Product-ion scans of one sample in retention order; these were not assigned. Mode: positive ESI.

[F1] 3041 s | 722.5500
large (> 25 %) | 184.010 185.017 598.551
small (≤ 25 %) | 186.008 362.239 364.264 597.516 704.520

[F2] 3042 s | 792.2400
large (> 25 %) | 184.072
small (≤ 25 %) | 185.076 237.078 281.046 299.060 355.066 356.067 357.066 651.529

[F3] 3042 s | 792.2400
large (> 25 %) | 505.173 651.609 743.277 757.171
small (≤ 25 %) | 431.188 503.172 504.152 607.741 650.648 742.618

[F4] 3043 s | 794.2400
large (> 25 %) | 184.072
small (≤ 25 %) | 185.075 186.076 237.078 356.071 357.067 652.540

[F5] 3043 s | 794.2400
large (> 25 %) | 505.174 507.180 625.604 652.649 653.622 745.184 759.281
small (≤ 25 %) | 184.015 431.146 506.170

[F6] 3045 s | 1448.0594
large (> 25 %) | 690.666 758.717
small (≤ 25 %) | 704.600 728.675 732.902 742.799 772.681 798.484 873.830 1166.108

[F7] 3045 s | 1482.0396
large (> 25 %) | 184.072
small (≤ 25 %) | 124.999 185.076 186.076 1297.237

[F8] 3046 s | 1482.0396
large (> 25 %) | 720.726 721.740 722.659 723.610 758.742 759.703 760.737 761.674 762.724
small (≤ 25 %) | 1423.253

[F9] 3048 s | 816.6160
large (> 25 %) | 631.665 675.583 758.651

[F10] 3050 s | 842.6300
large (> 25 %) | 657.614 701.561
small (≤ 25 %) | 183.961 655.700 656.645 783.579 784.649

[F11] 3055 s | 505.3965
large (> 25 %) | 283.070 460.317 487.515 488.449
small (≤ 25 %) | 184.015 281.095 445.327 446.302 447.400 459.420

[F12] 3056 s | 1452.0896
large (> 25 %) | 720.621 732.609
small (≤ 25 %) | 733.255 734.638 746.646 903.653 915.684 1393.175

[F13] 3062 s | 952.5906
large (> 25 %) | 280.322 292.933 734.295 772.677 806.707 812.528 871.740 878.912 896.646 934.782

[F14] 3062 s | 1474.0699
large (> 25 %) | 184.072
small (≤ 25 %) | 146.980 245.305 528.861 587.797 841.652 1002.427 1155.576 1298.341 1467.618

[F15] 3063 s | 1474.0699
large (> 25 %) | 690.643 742.626 754.660 784.719
small (≤ 25 %) | 559.596 571.583 683.621 716.478 758.532 1415.124

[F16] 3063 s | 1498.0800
large (> 25 %) | 690.705 706.658 707.724 766.613 790.708 791.789 792.734 793.716 805.736 808.579

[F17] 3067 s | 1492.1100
large (> 25 %) | 732.632 733.609 734.581 758.610 759.624 760.591
small (≤ 25 %) | 747.649 772.624 773.624 1433.156

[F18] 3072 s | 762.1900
large (> 25 %) | 184.072 185.076
small (≤ 25 %) | 186.077 621.480

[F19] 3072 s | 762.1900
large (> 25 %) | 184.050 185.051 186.047
small (≤ 25 %) | 355.109 357.132 371.146 373.124 447.199 621.626 719.517

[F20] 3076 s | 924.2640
large (> 25 %) | 355.128 429.165 889.038 906.635
small (≤ 25 %) | 267.045 281.143 371.115 864.618 865.550 880.497

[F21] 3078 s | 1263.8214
large (> 25 %) | 793.148 794.556 955.149 955.886 956.790
small (≤ 25 %) | 613.697 614.594 630.746 632.788 1246.264

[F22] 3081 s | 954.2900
large (> 25 %) | 264.307 341.130 356.061 357.101 429.191 431.192 447.273 612.501 630.735 890.933

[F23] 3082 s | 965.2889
large (> 25 %) | 705.899 782.738 947.955
small (≤ 25 %) | 282.987 604.643 620.601 807.783 883.651 904.853 929.969

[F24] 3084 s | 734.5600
large (> 25 %) | 184.008 184.986
small (≤ 25 %) | 186.008

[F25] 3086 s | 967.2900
large (> 25 %) | 419.294 453.507 689.681 780.689 784.738 786.242 949.642 951.028
small (≤ 25 %) | 611.353 649.625

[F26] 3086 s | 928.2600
large (> 25 %) | 586.713 604.730 766.894 854.749 892.317 893.362 910.719
small (≤ 25 %) | 431.271 432.109 433.194

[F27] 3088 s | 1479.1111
large (> 25 %) | 720.557 721.704 722.674 758.624 759.629 760.621
small (≤ 25 %) | 735.763 773.583 774.804 1421.224

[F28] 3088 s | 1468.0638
large (> 25 %) | 184.072
small (≤ 25 %) | 117.980 185.076 658.754 1235.738 1297.236

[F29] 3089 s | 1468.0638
large (> 25 %) | 720.349 721.747 733.523 734.682 735.661 736.853 747.796 748.699 760.758 917.704

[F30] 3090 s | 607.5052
large (> 25 %) | 279.235 551.383
small (≤ 25 %) | 265.297 267.201 309.246 495.330 589.522 590.581

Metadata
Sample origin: Mus musculus
Acquired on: LTQ Orbitrap Velos
Material: lung
Time: 7 days
Method: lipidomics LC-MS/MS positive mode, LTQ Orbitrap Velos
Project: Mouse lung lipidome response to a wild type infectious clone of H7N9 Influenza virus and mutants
